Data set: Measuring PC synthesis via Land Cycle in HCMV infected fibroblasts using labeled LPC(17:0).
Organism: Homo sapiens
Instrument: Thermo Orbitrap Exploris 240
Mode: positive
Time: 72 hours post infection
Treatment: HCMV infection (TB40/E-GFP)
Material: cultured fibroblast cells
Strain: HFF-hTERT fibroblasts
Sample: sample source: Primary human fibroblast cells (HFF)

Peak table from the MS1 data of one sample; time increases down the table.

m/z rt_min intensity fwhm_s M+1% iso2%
1294.160 1.54 1.1e5 13 - -
867.419 1.54 1.0e5 12 - -
955.836 1.54 7.6e4 12 - -
635.585 1.54 7.4e4 25 - -
869.379 1.54 7.2e4 14 - -
799.550 1.54 6.7e4 35 - -
476.306 1.54 6.6e4 10 - -
925.377 1.55 1.0e5 16 - -
953.839 1.55 8.9e4 12 - -
776.450 1.55 8.7e4 16 - -
1332.124 1.55 7.6e4 13 - -
229.105 1.56 6.4e5 17 - -
217.105 1.56 3.0e5 13 - -
1333.086 1.56 1.1e5 21 - -
957.316 1.56 9.8e4 8 - -
1330.127 1.56 8.8e4 19 - -
273.131 1.56 8.7e4 19 - -
331.173 1.56 7.6e4 18 - -
1101.251 1.56 6.8e4 21 - -
430.696 1.58 2.3e5 27 - -
289.162 1.58 1.5e5 9 - -
231.120 1.58 9.9e4 19 - -
245.136 1.58 7.2e4 16 - -
287.146 1.59 4.2e5 16 - -
257.099 1.59 1.1e5 20 - -
231.084 1.59 7.8e4 16 - -
261.131 1.59 7.7e4 12 - -
1045.289 1.59 7.5e4 24 - -
357.088 1.59 6.9e4 21 - -
923.380 1.59 6.7e4 17 - -
353.222 1.60 2.3e5 18 - -
285.131 1.60 1.3e5 21 - -
271.151 1.60 1.2e5 16 - -
233.078 1.60 9.2e4 4 - -
347.204 1.60 9.2e4 12 - -
245.097 1.60 8.8e4 17 - -
201.090 1.60 8.7e4 19 - -
517.671 1.60 6.9e4 32 - -
794.594 1.60 6.4e4 11 - -
259.132 1.62 1.2e5 6 - -
230.108 1.62 7.3e4 14 - -
807.463 1.63 1.5e5 26 - -
345.188 1.65 2.0e5 19 - -
309.127 1.65 9.0e4 32 - -
321.094 1.65 6.9e4 16 - -
209.078 1.65 6.9e4 14 - -
274.171 1.66 5.0e5 16 - -
356.279 1.66 1.3e5 23 - -
316.178 1.66 7.5e4 23 - -
702.646 1.66 6.8e4 7 - -
281.136 1.66 6.8e4 13 - -
440.725 1.66 6.2e4 16 - -
329.193 1.67 1.9e5 15 22 -
225.110 1.67 1.6e5 21 - -
353.117 1.67 1.0e5 25 - -
759.662 1.67 6.3e4 11 - -
317.174 1.69 3.2e5 16 - -
257.136 1.69 1.3e5 16 - -
213.110 1.69 1.0e5 16 - -
792.470 1.69 8.1e4 30 - -
223.094 1.69 7.6e4 21 - -
315.178 1.70 3.8e5 14 - -
363.178 1.70 1.5e5 18 - -
413.266 1.70 1.1e5 28 - -
425.214 1.70 7.1e4 22 - -
271.115 1.70 6.4e4 17 - -
277.179 1.70 6.1e4 22 - -
216.923 1.71 1.1e5 27 - -
431.095 1.71 1.1e5 26 - -
211.130 1.71 8.8e4 13 - -
752.572 1.71 7.0e4 25 - -
231.099 1.71 6.7e4 18 - -
254.173 1.71 6.3e4 18 - -
310.230 1.73 1.7e5 26 - -
211.094 1.73 1.3e5 21 - -
226.951 1.73 9.3e4 23 - -
241.105 1.74 1.2e5 20 - -
463.247 1.74 1.1e5 12 - -
239.089 1.74 9.7e4 19 - -
229.141 1.74 6.6e4 16 - -
367.269 1.76 6.8e5 25 - -
389.251 1.76 5.2e5 13 21 -
373.220 1.76 2.4e5 7 - -
367.132 1.76 2.1e5 31 - -
253.105 1.76 9.3e4 17 - -
252.157 1.76 9.3e4 18 - -
243.120 1.76 9.2e4 16 - -
237.110 1.76 8.6e4 19 - -
381.167 1.76 8.1e4 21 - -
266.173 1.77 6.7e5 16 - -
384.296 1.77 4.0e5 26 22 -
250.178 1.77 3.1e5 13 19 -
233.078 1.77 2.7e5 15 - -
425.311 1.77 1.7e5 26 - -
423.214 1.77 1.3e5 22 - -
209.117 1.77 8.9e4 114 - -
359.204 1.77 7.4e4 34 - -
363.157 1.77 6.6e4 21 - -
447.293 1.78 2.3e5 9 - -
226.180 1.78 1.6e5 26 - -
